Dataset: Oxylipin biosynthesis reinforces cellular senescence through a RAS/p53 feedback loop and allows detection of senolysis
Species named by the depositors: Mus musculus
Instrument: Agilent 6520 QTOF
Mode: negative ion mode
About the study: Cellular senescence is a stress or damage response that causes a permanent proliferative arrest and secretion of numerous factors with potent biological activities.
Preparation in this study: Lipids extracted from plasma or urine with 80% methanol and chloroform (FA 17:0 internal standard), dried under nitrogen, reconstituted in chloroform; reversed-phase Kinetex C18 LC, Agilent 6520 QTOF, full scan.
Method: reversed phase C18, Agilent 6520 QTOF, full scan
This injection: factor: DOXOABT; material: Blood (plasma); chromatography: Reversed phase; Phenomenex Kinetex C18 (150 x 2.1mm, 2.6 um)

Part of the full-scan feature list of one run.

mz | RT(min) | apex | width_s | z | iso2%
159.068 | 24.01 | 1.2e3 | 28 | - | -
325.229 | 24.03 | 1.3e3 | 8 | - | -
953.144 | 24.05 | 2.7e3 | 39 | - | -
1007.118 | 24.05 | 1.4e3 | 24 | - | -
656.886 | 24.05 | 1.3e3 | 36 | - | -
297.269 | 24.06 | 3.0e3 | 11 | - | -
271.252 | 24.06 | 1.2e3 | 17 | - | -
489.327 | 24.08 | 2.5e3 | 16 | - | -
728.591 | 24.08 | 1.3e3 | 54 | - | -
381.333 | 24.08 | 1.3e3 | 6 | - | -
257.172 | 24.10 | 2.0e3 | 8 | - | -
498.917 | 24.10 | 1.6e3 | 25 | - | -
954.146 | 24.10 | 1.2e3 | 22 | - | -
642.574 | 24.13 | 1.3e3 | 29 | - | -
213.148 | 24.15 | 3.2e3 | 115 | - | -
194.989 | 24.15 | 2.2e3 | 8 | - | -
556.329 | 24.15 | 1.9e3 | 42 | - | -
229.172 | 24.15 | 1.8e3 | 5 | - | -
746.628 | 24.15 | 1.5e3 | 18 | - | -
475.322 | 24.15 | 1.4e3 | 41 | - | -
857.588 | 24.15 | 1.4e3 | 9 | - | -
853.527 | 24.15 | 1.4e3 | 23 | - | -
474.299 | 24.15 | 1.3e3 | 40 | - | -
213.145 | 24.17 | 1.9e3 | 20 | - | -
199.163 | 24.20 | 2.3e3 | 6 | - | -
796.419 | 24.20 | 1.3e3 | 24 | - | -
541.329 | 24.20 | 1.3e3 | 12 | - | -
155.105 | 24.22 | 1.4e3 | 11 | - | -
325.237 | 24.22 | 1.2e3 | 10 | - | -
966.000 | 24.25 | 1.2e3 | 61 | - | -
211.128 | 24.27 | 1.2e3 | 15 | - | -
713.296 | 24.30 | 1.3e3 | 15 | - | -
195.131 | 24.32 | 1.7e3 | 20 | - | -
139.108 | 24.33 | 1.5e3 | 46 | - | -
297.257 | 24.35 | 2.0e3 | 19 | - | -
804.457 | 24.35 | 1.3e3 | 27 | - | -
157.085 | 24.37 | 1.2e3 | 8 | - | -
167.071 | 24.38 | 1.4e3 | 13 | - | -
174.966 | 24.43 | 1.3e3 | 8 | - | -
257.168 | 24.45 | 2.0e3 | 21 | - | -
157.050 | 24.49 | 1.2e3 | 49 | - | -
200.119 | 24.50 | 2.2e3 | 68 | - | -
243.142 | 24.55 | 1.2e3 | 5 | - | -
213.144 | 24.59 | 1.6e3 | 9 | - | -
850.476 | 24.60 | 1.9e3 | 39 | - | -
857.605 | 24.60 | 1.7e3 | 9 | - | -
1036.991 | 24.60 | 1.6e3 | 27 | - | -
547.385 | 24.62 | 1.3e3 | 15 | - | -
171.065 | 24.62 | 1.2e3 | 11 | - | -
493.268 | 24.64 | 1.3e3 | 15 | - | -
851.512 | 24.65 | 1.5e3 | 12 | - | -
293.176 | 24.65 | 1.4e3 | 10 | - | -
875.539 | 24.65 | 1.3e3 | 32 | - | -
139.078 | 24.67 | 2.4e3 | 10 | - | -
151.075 | 24.67 | 1.2e3 | 16 | - | -
155.104 | 24.69 | 1.7e3 | 18 | - | -
145.051 | 24.69 | 1.6e3 | 8 | - | -
179.106 | 24.69 | 1.5e3 | 15 | - | -
325.230 | 24.70 | 1.8e3 | 10 | - | -
221.154 | 24.74 | 1.7e3 | 28 | - | -
170.945 | 24.74 | 1.3e3 | 8 | - | -
746.628 | 24.75 | 1.5e3 | 22 | - | -
498.916 | 24.75 | 1.4e3 | 9 | - | -
249.964 | 24.75 | 1.3e3 | 19 | - | -
285.032 | 24.81 | 3.2e3 | 94 | - | -
503.359 | 24.81 | 1.9e3 | 9 | 1 | -
315.143 | 24.81 | 1.4e3 | 24 | - | -
215.137 | 24.81 | 1.3e3 | 13 | - | -
493.424 | 24.82 | 3.3e3 | 14 | 1 | -
91.022 | 24.82 | 2.9e3 | 22 | - | -
155.104 | 24.84 | 1.8e3 | 10 | - | -
1055.941 | 24.84 | 1.7e3 | 223 | - | -
739.349 | 24.86 | 2.5e3 | 12 | - | -
153.054 | 24.87 | 1.2e3 | 12 | - | -
423.374 | 24.89 | 1.8e3 | 7 | - | -
773.629 | 24.91 | 1.5e3 | 7 | - | -
213.146 | 24.92 | 1.9e3 | 11 | - | -
967.161 | 24.96 | 2.3e3 | 41 | - | -
390.308 | 24.96 | 2.1e3 | 36 | - | -
539.377 | 24.96 | 1.3e3 | 7 | - | -
345.277 | 24.96 | 1.3e3 | 38 | - | -
295.255 | 24.97 | 1.6e3 | 20 | - | -
720.358 | 25.01 | 2.0e3 | 17 | - | -
746.621 | 25.02 | 1.8e3 | 14 | - | -
823.450 | 25.06 | 2.5e3 | 24 | - | -
748.388 | 25.06 | 2.3e3 | 82 | - | -
184.178 | 25.07 | 1.2e3 | 36 | - | -
139.108 | 25.09 | 2.0e3 | 29 | - | -
221.155 | 25.09 | 2.0e3 | 16 | - | -
157.087 | 25.14 | 1.9e3 | 8 | - | -
365.271 | 25.16 | 2.3e3 | 17 | - | -
859.544 | 25.18 | 2.0e3 | 25 | - | -
285.272 | 25.18 | 1.7e3 | 8 | - | -
133.052 | 25.19 | 1.3e3 | 15 | - | -
199.168 | 25.21 | 3.1e3 | 75 | - | -
432.341 | 25.21 | 2.3e3 | 42 | - | -
495.412 | 25.21 | 1.2e3 | 8 | - | -
145.053 | 25.23 | 1.7e3 | 54 | - | -
127.073 | 25.24 | 3.0e3 | 32 | - | -
729.595 | 25.24 | 1.3e3 | 27 | - | -
381.335 | 25.24 | 1.2e3 | 20 | - | -
701.592 | 25.26 | 3.1e3 | 91 | 1 | -
390.309 | 25.26 | 2.2e3 | 21 | - | -
807.598 | 25.26 | 1.5e3 | 18 | - | -
669.427 | 25.26 | 1.3e3 | 9 | - | -
507.436 | 25.28 | 2.5e3 | 19 | 1 | -
489.326 | 25.29 | 3.1e3 | 34 | - | -
167.104 | 25.29 | 1.2e3 | 10 | - | -
850.477 | 25.31 | 2.8e3 | 48 | - | -
720.365 | 25.31 | 1.5e3 | 10 | - | -
767.559 | 25.31 | 1.3e3 | 5 | - | -
297.255 | 25.33 | 1.9e3 | 4 | - | -
479.401 | 25.33 | 1.4e3 | 12 | - | -
490.328 | 25.34 | 1.6e3 | 94 | - | -
167.070 | 25.34 | 1.2e3 | 20 | - | -
739.358 | 25.36 | 2.5e3 | 12 | - | -
858.608 | 25.36 | 1.5e3 | 33 | - | -
341.222 | 25.36 | 1.5e3 | 7 | - | -
517.194 | 25.36 | 1.3e3 | 12 | - | -
325.247 | 25.38 | 3.0e3 | 8 | - | -
141.054 | 25.38 | 2.8e3 | 42 | - | -
257.171 | 25.39 | 2.1e3 | 14 | - | -
1112.982 | 25.39 | 1.3e3 | 68 | - | -
200.120 | 25.41 | 1.6e3 | 21 | - | -
603.287 | 25.41 | 1.2e3 | 12 | - | -
511.383 | 25.41 | 1.2e3 | 9 | - | -
211.132 | 25.43 | 2.1e3 | 31 | - | -
141.050 | 25.43 | 1.9e3 | 15 | - | -
493.416 | 25.43 | 1.2e3 | 8 | - | -
131.070 | 25.45 | 1.7e3 | 85 | - | -
796.418 | 25.46 | 2.0e3 | 18 | - | -
563.349 | 25.46 | 1.6e3 | 9 | - | -
447.269 | 25.51 | 2.5e3 | 24 | - | -
804.453 | 25.51 | 1.8e3 | 64 | - | -
381.240 | 25.51 | 1.4e3 | 18 | - | -
737.507 | 25.51 | 1.3e3 | 12 | - | -
419.326 | 25.51 | 1.3e3 | 20 | - | -
284.932 | 25.53 | 2.3e3 | 58 | - | -
479.409 | 25.55 | 1.2e3 | 9 | - | -
195.132 | 25.58 | 1.8e3 | 11 | - | -
807.643 | 25.58 | 1.2e3 | 32 | - | -
169.085 | 25.60 | 2.9e3 | 9 | - | -
379.257 | 25.61 | 1.3e3 | 12 | - | -
1007.721 | 25.61 | 1.3e3 | 7 | - | -
493.270 | 25.65 | 1.4e3 | 34 | - | -
707.572 | 25.65 | 1.2e3 | 9 | - | -
213.148 | 25.66 | 3.0e3 | 45 | - | -
459.328 | 25.66 | 2.3e3 | 36 | - | -
194.988 | 25.66 | 1.7e3 | 27 | - | -
157.050 | 25.68 | 1.5e3 | 13 | - | -
489.324 | 25.70 | 2.5e3 | 8 | - | -
199.161 | 25.71 | 2.3e3 | 9 | - | -
297.250 | 25.71 | 1.8e3 | 22 | - | -
753.525 | 25.71 | 1.8e3 | 14 | - | -
525.399 | 25.71 | 1.6e3 | 8 | - | -
609.466 | 25.71 | 1.4e3 | 11 | - | -
983.655 | 25.71 | 1.3e3 | 15 | - | -
963.693 | 25.71 | 1.2e3 | 14 | - | -
949.660 | 25.71 | 1.2e3 | 10 | - | -
155.105 | 25.73 | 2.5e3 | 62 | - | -
341.226 | 25.73 | 2.2e3 | 17 | - | -
171.100 | 25.73 | 1.9e3 | 20 | - | -
133.052 | 25.75 | 1.5e3 | 49 | - | -
181.155 | 25.75 | 1.4e3 | 16 | - | -
420.242 | 25.76 | 1.9e3 | 33 | - | -
1035.750 | 25.76 | 1.5e3 | 8 | - | -
723.564 | 25.76 | 1.3e3 | 11 | - | -
527.390 | 25.76 | 1.3e3 | 12 | - | -
351.246 | 25.76 | 1.3e3 | 5 | - | -
969.655 | 25.76 | 1.2e3 | 27 | - | -
157.086 | 25.80 | 2.2e3 | 24 | - | -
171.094 | 25.80 | 1.9e3 | 6 | - | -
568.537 | 25.82 | 2.4e3 | 27 | - | -
200.120 | 25.82 | 1.9e3 | 24 | - | -
777.649 | 25.82 | 1.4e3 | 6 | - | -
781.565 | 25.82 | 1.4e3 | 10 | - | -
705.593 | 25.83 | 1.2e3 | 6 | - | -
257.172 | 25.85 | 2.3e3 | 13 | - | -
211.132 | 25.85 | 2.1e3 | 7 | - | -
151.075 | 25.85 | 1.6e3 | 36 | - | -
179.105 | 25.85 | 1.5e3 | 18 | - | -
577.488 | 25.85 | 1.4e3 | 15 | - | -
229.160 | 25.85 | 1.3e3 | 10 | - | -
896.770 | 25.87 | 2.4e3 | 33 | - | -
498.916 | 25.87 | 1.9e3 | 37 | - | -
241.144 | 25.87 | 1.7e3 | 10 | - | -
768.865 | 25.87 | 1.6e3 | 30 | - | -
707.573 | 25.87 | 1.5e3 | 7 | - | -
257.938 | 25.87 | 1.3e3 | 20 | - | -
913.590 | 25.87 | 1.2e3 | 13 | - | -
127.073 | 25.90 | 3.1e3 | 27 | - | -
159.068 | 25.90 | 1.9e3 | 61 | - | -
1055.947 | 25.90 | 1.5e3 | 14 | - | -
805.656 | 25.90 | 1.3e3 | 19 | - | -
479.412 | 25.90 | 1.3e3 | 17 | - | -
357.203 | 25.92 | 1.5e3 | 9 | - | -
367.262 | 25.92 | 1.5e3 | 14 | - | -
1005.735 | 25.92 | 1.3e3 | 6 | - | -
858.611 | 25.92 | 1.3e3 | 12 | - | -
951.673 | 25.92 | 1.3e3 | 27 | - | -
